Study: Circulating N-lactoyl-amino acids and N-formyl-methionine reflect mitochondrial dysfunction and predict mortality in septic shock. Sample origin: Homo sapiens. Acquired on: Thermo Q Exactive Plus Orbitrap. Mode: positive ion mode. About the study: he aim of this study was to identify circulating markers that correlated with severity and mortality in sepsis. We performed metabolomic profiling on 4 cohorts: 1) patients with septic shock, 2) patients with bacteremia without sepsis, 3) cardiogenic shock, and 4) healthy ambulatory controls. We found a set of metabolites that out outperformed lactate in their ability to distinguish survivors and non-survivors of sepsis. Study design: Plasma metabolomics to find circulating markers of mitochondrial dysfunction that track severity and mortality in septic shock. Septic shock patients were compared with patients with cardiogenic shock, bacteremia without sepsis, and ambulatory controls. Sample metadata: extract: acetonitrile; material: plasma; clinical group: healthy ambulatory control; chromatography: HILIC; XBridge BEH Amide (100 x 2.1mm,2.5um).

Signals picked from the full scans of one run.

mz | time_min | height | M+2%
183.035 | 3.68 | 3.7e4 | -
367.547 | 3.68 | 3.5e4 | -
548.064 | 3.68 | 3.2e4 | -
248.092 | 3.70 | 9.8e5 | -
393.050 | 3.70 | 9.8e5 | -
179.041 | 3.70 | 9.8e5 | -
497.059 | 3.70 | 8.6e5 | -
501.054 | 3.70 | 8.3e5 | -
285.047 | 3.70 | 8.2e5 | -
129.066 | 3.70 | 7.1e5 | -
442.060 | 3.70 | 6.7e5 | -
196.061 | 3.70 | 6.7e5 | 46
707.076 | 3.70 | 6.1e5 | -
147.076 | 3.70 | 6.1e5 | -
247.108 | 3.70 | 6.0e5 | -
395.047 | 3.70 | 5.5e5 | -
552.060 | 3.70 | 5.5e5 | -
95.013 | 3.70 | 5.3e5 | -
283.050 | 3.70 | 5.2e5 | -
450.048 | 3.70 | 5.1e5 | -
287.044 | 3.70 | 4.8e5 | -
389.056 | 3.70 | 4.6e5 | -
553.059 | 3.70 | 4.3e5 | -
136.076 | 3.70 | 4.2e5 | -
716.061 | 3.70 | 4.1e5 | -
554.057 | 3.70 | 4.1e5 | 40
503.051 | 3.70 | 4.0e5 | -
124.039 | 3.70 | 3.6e5 | -
114.055 | 3.70 | 3.4e5 | -
721.055 | 3.70 | 3.3e5 | -
79.228 | 3.70 | 3.2e5 | -
551.062 | 3.70 | 3.1e5 | -
495.063 | 3.70 | 3.0e5 | -
266.116 | 3.70 | 2.9e5 | -
159.077 | 3.70 | 2.9e5 | -
550.062 | 3.70 | 2.5e5 | -
79.006 | 3.70 | 2.5e5 | -
79.450 | 3.70 | 2.4e5 | -
605.062 | 3.70 | 2.3e5 | 93
339.048 | 3.70 | 2.0e5 | -
660.064 | 3.70 | 1.9e5 | -
319.165 | 3.70 | 1.9e5 | -
445.054 | 3.70 | 1.7e5 | -
397.045 | 3.70 | 1.6e5 | -
153.055 | 3.70 | 1.6e5 | -
289.041 | 3.70 | 1.6e5 | -
662.061 | 3.70 | 1.6e5 | -
447.051 | 3.70 | 1.5e5 | -
232.044 | 3.70 | 1.5e5 | -
98.060 | 3.70 | 1.5e5 | -
128.046 | 3.70 | 1.5e5 | -
171.076 | 3.70 | 1.5e5 | -
152.034 | 3.70 | 1.3e5 | -
101.071 | 3.70 | 1.3e5 | -
505.048 | 3.70 | 1.2e5 | -
452.045 | 3.70 | 1.2e5 | -
609.056 | 3.70 | 1.2e5 | -
873.075 | 3.70 | 1.2e5 | -
304.129 | 3.70 | 1.2e5 | -
78.784 | 3.70 | 1.2e5 | -
141.066 | 3.70 | 1.1e5 | -
90.055 | 3.70 | 1.1e5 | -
341.045 | 3.70 | 1.0e5 | -
337.051 | 3.70 | 1.0e5 | -
656.069 | 3.70 | 1.0e5 | -
603.065 | 3.70 | 9.4e4 | -
418.553 | 3.70 | 9.4e4 | -
292.158 | 3.70 | 9.3e4 | -
419.552 | 3.70 | 8.3e4 | -
323.171 | 3.70 | 8.3e4 | -
126.091 | 3.70 | 8.2e4 | -
219.113 | 3.70 | 7.8e4 | -
332.243 | 3.70 | 7.8e4 | -
664.058 | 3.70 | 7.6e4 | -
449.048 | 3.70 | 7.5e4 | -
392.050 | 3.70 | 7.2e4 | -
713.566 | 3.70 | 7.2e4 | -
312.547 | 3.70 | 6.7e4 | -
712.567 | 3.70 | 6.4e4 | -
420.550 | 3.70 | 6.2e4 | -
313.546 | 3.70 | 5.9e4 | -
310.176 | 3.70 | 5.9e4 | -
500.053 | 3.70 | 5.7e4 | -
366.549 | 3.70 | 5.7e4 | -
417.555 | 3.70 | 5.7e4 | -
715.091 | 3.70 | 5.6e4 | -
194.070 | 3.70 | 5.6e4 | -
173.092 | 3.70 | 5.3e4 | -
71.037 | 3.70 | 5.3e4 | -
611.053 | 3.70 | 5.3e4 | -
553.558 | 3.70 | 5.2e4 | -
558.050 | 3.70 | 5.2e4 | -
105.090 | 3.70 | 5.0e4 | -
156.102 | 3.70 | 4.5e4 | -
79.005 | 3.70 | 4.5e4 | -
71.061 | 3.70 | 4.5e4 | -
715.128 | 3.70 | 4.4e4 | -
819.072 | 3.70 | 4.4e4 | -
207.113 | 3.70 | 4.4e4 | -
472.555 | 3.70 | 4.4e4 | -
79.894 | 3.70 | 4.3e4 | -
220.097 | 3.70 | 4.1e4 | -
878.067 | 3.70 | 4.0e4 | -
85.076 | 3.70 | 4.0e4 | -
155.082 | 3.70 | 4.0e4 | -
711.569 | 3.70 | 3.7e4 | -
169.086 | 3.70 | 3.4e4 | -
174.055 | 3.70 | 3.4e4 | -
144.066 | 3.72 | 6.5e5 | 12
127.050 | 3.72 | 5.6e5 | 6
192.066 | 3.72 | 3.7e5 | -
76.039 | 3.72 | 2.6e5 | -
152.071 | 3.72 | 1.9e5 | -
658.066 | 3.72 | 1.8e5 | -
454.207 | 3.72 | 1.7e5 | -
172.097 | 3.72 | 1.5e5 | -
128.071 | 3.72 | 1.4e5 | -
158.081 | 3.72 | 1.4e5 | -
102.055 | 3.72 | 1.4e5 | -
301.118 | 3.72 | 1.4e5 | -
100.039 | 3.72 | 1.2e5 | -
166.086 | 3.72 | 1.2e5 | -
872.077 | 3.72 | 9.6e4 | -
145.061 | 3.72 | 7.9e4 | -
365.550 | 3.72 | 7.7e4 | -
118.050 | 3.72 | 7.3e4 | -
271.227 | 3.72 | 7.3e4 | -
302.123 | 3.72 | 6.9e4 | -
131.082 | 3.72 | 6.6e4 | -
205.064 | 3.72 | 6.5e4 | -
157.061 | 3.72 | 5.6e4 | -
394.047 | 3.72 | 5.6e4 | -
126.022 | 3.72 | 5.5e4 | -
191.082 | 3.72 | 5.4e4 | -
140.046 | 3.72 | 4.9e4 | -
552.559 | 3.72 | 4.7e4 | -
151.075 | 3.72 | 4.3e4 | -
821.071 | 3.72 | 4.1e4 | -
310.550 | 3.72 | 3.9e4 | -
208.097 | 3.72 | 3.8e4 | -
113.046 | 3.72 | 3.6e4 | -
253.216 | 3.72 | 3.5e4 | -
123.044 | 3.72 | 3.4e4 | -
167.107 | 3.72 | 3.4e4 | -
160.043 | 3.72 | 3.3e4 | -
269.211 | 3.72 | 3.2e4 | -
188.128 | 3.74 | 5.2e5 | -
169.061 | 3.74 | 4.6e5 | -
155.056 | 3.74 | 3.7e5 | -
203.049 | 3.74 | 3.5e5 | -
272.186 | 3.74 | 2.8e5 | -
142.123 | 3.74 | 2.7e5 | -
146.081 | 3.74 | 2.4e5 | -
239.091 | 3.74 | 2.1e5 | -
182.081 | 3.74 | 1.7e5 | -
138.055 | 3.74 | 1.5e5 | -
153.041 | 3.74 | 1.5e5 | -
168.066 | 3.74 | 1.4e5 | -
151.039 | 3.74 | 1.4e5 | -
204.087 | 3.74 | 1.3e5 | -
124.112 | 3.74 | 1.2e5 | -
226.071 | 3.74 | 1.0e5 | -
170.970 | 3.74 | 9.7e4 | -
160.097 | 3.74 | 9.6e4 | -
153.091 | 3.74 | 9.5e4 | -
125.096 | 3.74 | 9.3e4 | -
127.075 | 3.74 | 9.3e4 | -
152.107 | 3.74 | 8.4e4 | -
217.107 | 3.74 | 8.3e4 | -
141.102 | 3.74 | 7.6e4 | -
107.086 | 3.74 | 7.4e4 | -
190.107 | 3.74 | 7.1e4 | -
224.091 | 3.74 | 7.1e4 | -
168.102 | 3.74 | 7.0e4 | -
113.071 | 3.74 | 6.7e4 | -
153.066 | 3.74 | 6.6e4 | -
135.081 | 3.74 | 6.3e4 | -
301.176 | 3.74 | 6.2e4 | -
313.164 | 3.74 | 5.4e4 | -
194.081 | 3.74 | 5.1e4 | -
174.076 | 3.74 | 5.0e4 | -
153.127 | 3.74 | 4.8e4 | -
195.113 | 3.74 | 4.6e4 | -
81.034 | 3.74 | 4.5e4 | -
137.060 | 3.74 | 4.3e4 | -
154.061 | 3.74 | 4.3e4 | -
171.102 | 3.74 | 4.2e4 | -
140.034 | 3.74 | 4.1e4 | -
123.055 | 3.74 | 4.1e4 | -
140.071 | 3.74 | 4.0e4 | -
101.060 | 3.74 | 3.7e4 | -
173.081 | 3.74 | 3.6e4 | -
182.118 | 3.74 | 3.6e4 | -
297.242 | 3.74 | 3.4e4 | -
185.081 | 3.74 | 3.3e4 | -
204.123 | 3.74 | 3.3e4 | -
112.076 | 3.74 | 3.3e4 | -
99.044 | 3.74 | 3.3e4 | -
255.098 | 3.76 | 3.0e5 | -
85.028 | 3.76 | 1.7e5 | -
137.071 | 3.76 | 1.4e5 | -
361.166 | 3.76 | 1.4e5 | -
126.055 | 3.76 | 1.2e5 | -
238.107 | 3.76 | 1.1e5 | -
245.059 | 3.76 | 6.7e4 | -
344.139 | 3.76 | 5.3e4 | -
226.107 | 3.76 | 5.3e4 | -
528.280 | 3.76 | 4.8e4 | -
160.061 | 3.76 | 4.6e4 | -
282.134 | 3.76 | 4.6e4 | -
121.028 | 3.78 | 7.2e5 | -
108.081 | 3.78 | 4.4e5 | -
243.134 | 3.78 | 3.8e5 | -
271.092 | 3.78 | 1.8e5 | -
483.343 | 3.78 | 9.1e4 | -
175.071 | 3.78 | 6.3e4 | -
102.066 | 3.78 | 4.1e4 | -
293.098 | 3.78 | 4.0e4 | -
230.102 | 3.78 | 3.8e4 | -
254.220 | 3.80 | 4.3e5 | -
466.316 | 3.80 | 3.4e5 | -
150.113 | 3.80 | 2.8e5 | -
85.028 | 3.80 | 2.7e5 | -
184.061 | 3.80 | 2.5e5 | -
256.224 | 3.80 | 1.5e5 | -
210.076 | 3.80 | 1.3e5 | -
448.306 | 3.80 | 1.2e5 | -
430.295 | 3.80 | 1.1e5 | -
166.050 | 3.80 | 9.1e4 | -
187.096 | 3.80 | 8.5e4 | -
201.087 | 3.80 | 7.4e4 | -
412.284 | 3.80 | 5.9e4 | -
189.069 | 3.80 | 4.6e4 | -
180.102 | 3.82 | 3.4e5 | -
263.102 | 3.82 | 2.2e5 | -
154.086 | 3.82 | 8.6e4 | -
633.255 | 3.82 | 7.1e4 | -
286.140 | 3.82 | 5.6e4 | -
275.095 | 3.82 | 3.7e4 | -
266.139 | 3.84 | 7.5e5 | -
100.022 | 3.84 | 5.8e5 | -
274.119 | 3.84 | 1.3e5 | -
112.039 | 3.84 | 9.3e4 | -
231.134 | 3.84 | 8.7e4 | -
176.103 | 3.84 | 7.6e4 | -
277.209 | 3.84 | 6.2e4 | -
157.076 | 3.84 | 5.5e4 | -
105.001 | 3.84 | 5.3e4 | -
364.142 | 3.84 | 5.0e4 | -
229.118 | 3.84 | 4.9e4 | -
285.124 | 3.84 | 4.9e4 | -
352.103 | 3.84 | 4.2e4 | -
212.092 | 3.84 | 3.8e4 | -
290.106 | 3.84 | 3.6e4 | -
157.086 | 3.84 | 3.2e4 | -
299.139 | 3.86 | 2.9e5 | -
162.055 | 3.86 | 2.8e5 | -
100.112 | 3.86 | 2.7e5 | -
337.142 | 3.86 | 2.5e5 | -
244.066 | 3.86 | 1.8e5 | -
206.118 | 3.86 | 1.4e5 | -
203.082 | 3.86 | 1.2e5 | -
408.180 | 3.86 | 9.4e4 | -
221.092 | 3.86 | 8.1e4 | -
156.077 | 3.86 | 7.8e4 | -
251.075 | 3.86 | 6.6e4 | -
302.196 | 3.86 | 6.5e4 | -
258.818 | 3.86 | 6.4e4 | -
312.156 | 3.86 | 6.2e4 | -
180.087 | 3.86 | 5.9e4 | -
269.088 | 3.86 | 5.7e4 | -
239.106 | 3.86 | 5.5e4 | -
250.988 | 3.86 | 5.2e4 | -
243.070 | 3.86 | 4.7e4 | -
138.066 | 3.86 | 4.7e4 | -
372.738 | 3.86 | 4.0e4 | -
103.050 | 3.86 | 3.7e4 | -
159.047 | 3.86 | 3.2e4 | -
257.226 | 3.89 | 6.3e5 | -
104.071 | 3.89 | 3.5e5 | -
137.046 | 3.89 | 3.3e5 | -
170.081 | 3.89 | 2.8e5 | -
99.055 | 3.89 | 1.8e5 | -
298.115 | 3.89 | 1.8e5 | -
196.865 | 3.89 | 1.5e5 | -
89.035 | 3.89 | 1.5e5 | -
198.862 | 3.89 | 1.5e5 | -
256.821 | 3.89 | 1.2e5 | -
166.072 | 3.89 | 1.2e5 | -
98.919 | 3.89 | 1.1e5 | -
173.129 | 3.89 | 1.1e5 | -
271.075 | 3.89 | 9.3e4 | -
535.288 | 3.89 | 9.2e4 | -
343.006 | 3.89 | 9.2e4 | -
254.824 | 3.89 | 9.1e4 | -
314.779 | 3.89 | 8.4e4 | -
112.896 | 3.89 | 8.4e4 | -
345.003 | 3.89 | 8.3e4 | -
310.165 | 3.89 | 7.9e4 | -
172.072 | 3.89 | 7.3e4 | -
188.092 | 3.89 | 7.2e4 | -
287.100 | 3.89 | 6.5e4 | -
134.060 | 3.89 | 6.1e4 | -
194.103 | 3.89 | 6.0e4 | -
270.170 | 3.89 | 5.7e4 | -
716.026 | 3.89 | 5.6e4 | -
249.021 | 3.89 | 5.5e4 | -
720.020 | 3.89 | 5.5e4 | -
162.058 | 3.89 | 5.4e4 | -
316.776 | 3.89 | 5.1e4 | -
200.859 | 3.89 | 5.1e4 | -
312.782 | 3.89 | 5.0e4 | -
341.008 | 3.89 | 4.8e4 | -
222.076 | 3.89 | 4.8e4 | -
272.795 | 3.89 | 4.8e4 | -
290.003 | 3.89 | 4.6e4 | -
263.139 | 3.89 | 4.5e4 | -
197.092 | 3.89 | 3.9e4 | -
181.999 | 3.89 | 3.7e4 | -
214.836 | 3.89 | 3.7e4 | -
347.000 | 3.89 | 3.4e4 | -
246.157 | 3.89 | 3.2e4 | -
80.948 | 3.91 | 1.0e6 | -
82.945 | 3.91 | 3.7e5 | -
96.922 | 3.91 | 3.0e5 | -
134.027 | 3.91 | 2.4e5 | -
75.055 | 3.91 | 2.4e5 | -
125.071 | 3.91 | 1.9e5 | -
162.076 | 3.91 | 1.6e5 | -
138.907 | 3.91 | 1.2e5 | -
422.108 | 3.91 | 1.1e5 | -
88.022 | 3.91 | 9.2e4 | -
140.904 | 3.91 | 9.0e4 | -
270.134 | 3.91 | 8.5e4 | -
718.022 | 3.91 | 6.8e4 | -
154.050 | 3.91 | 6.5e4 | -
223.089 | 3.91 | 5.7e4 | -
427.064 | 3.91 | 5.7e4 | -
217.069 | 3.91 | 5.5e4 | -
347.961 | 3.91 | 4.9e4 | -
101.035 | 3.91 | 4.2e4 | -
189.991 | 3.91 | 4.1e4 | -
349.958 | 3.91 | 3.6e4 | -
212.839 | 3.91 | 3.5e4 | -
270.798 | 3.91 | 3.4e4 | -
219.084 | 3.93 | 3.4e5 | -
224.128 | 3.93 | 1.1e5 | -
172.133 | 3.93 | 6.1e4 | -
186.113 | 3.93 | 5.0e4 | -
220.119 | 3.95 | 1.7e5 | -
186.076 | 3.95 | 7.7e4 | -
313.101 | 3.95 | 3.4e4 | -
179.070 | 3.97 | 9.0e4 | -
281.113 | 3.97 | 6.6e4 | -
224.074 | 3.97 | 6.2e4 | -
196.097 | 3.99 | 3.0e5 | -
138.091 | 3.99 | 8.7e4 | -
158.027 | 3.99 | 5.5e4 | -
195.113 | 3.99 | 4.2e4 | -
275.106 | 3.99 | 4.2e4 | -
74.097 | 4.01 | 8.6e5 | -
307.020 | 4.01 | 3.1e5 | -
104.992 | 4.01 | 2.7e5 | -
73.076 | 4.01 | 1.8e5 | -
364.978 | 4.01 | 1.2e5 | -
160.133 | 4.01 | 1.2e5 | -
251.128 | 4.01 | 8.5e4 | -
322.994 | 4.01 | 5.8e4 | -
128.954 | 4.01 | 5.4e4 | -
399.141 | 4.01 | 5.3e4 | -
107.967 | 4.01 | 4.5e4 | -
209.117 | 4.01 | 4.3e4 | -
244.154 | 4.03 | 6.7e5 | -
533.091 | 4.03 | 9.1e4 | -
181.097 | 4.03 | 4.7e4 | -
139.988 | 4.03 | 3.3e4 | -
118.065 | 4.05 | 9.6e5 | -
475.133 | 4.05 | 5.2e5 | -
265.035 | 4.05 | 3.5e5 | -
157.076 | 4.05 | 3.0e5 | -
169.047 | 4.05 | 1.6e5 | -
158.084 | 4.05 | 9.4e4 | -
194.081 | 4.05 | 8.8e4 | -
195.088 | 4.05 | 7.3e4 | -
395.195 | 4.05 | 6.6e4 | -
264.123 | 4.05 | 5.8e4 | -
536.250 | 4.05 | 3.7e4 | -
132.081 | 4.07 | 1.0e6 | -
86.096 | 4.07 | 1.0e6 | -
114.066 | 4.07 | 7.5e5 | -
130.065 | 4.07 | 6.7e5 | -
431.169 | 4.07 | 6.4e5 | -
206.095 | 4.07 | 5.9e5 | -
170.060 | 4.07 | 4.3e5 | -
296.149 | 4.07 | 3.8e5 | -
701.204 | 4.07 | 3.5e5 | -
679.222 | 4.07 | 3.2e5 | -
291.031 | 4.07 | 2.9e5 | -
117.057 | 4.07 | 2.7e5 | -
143.073 | 4.07 | 2.6e5 | -
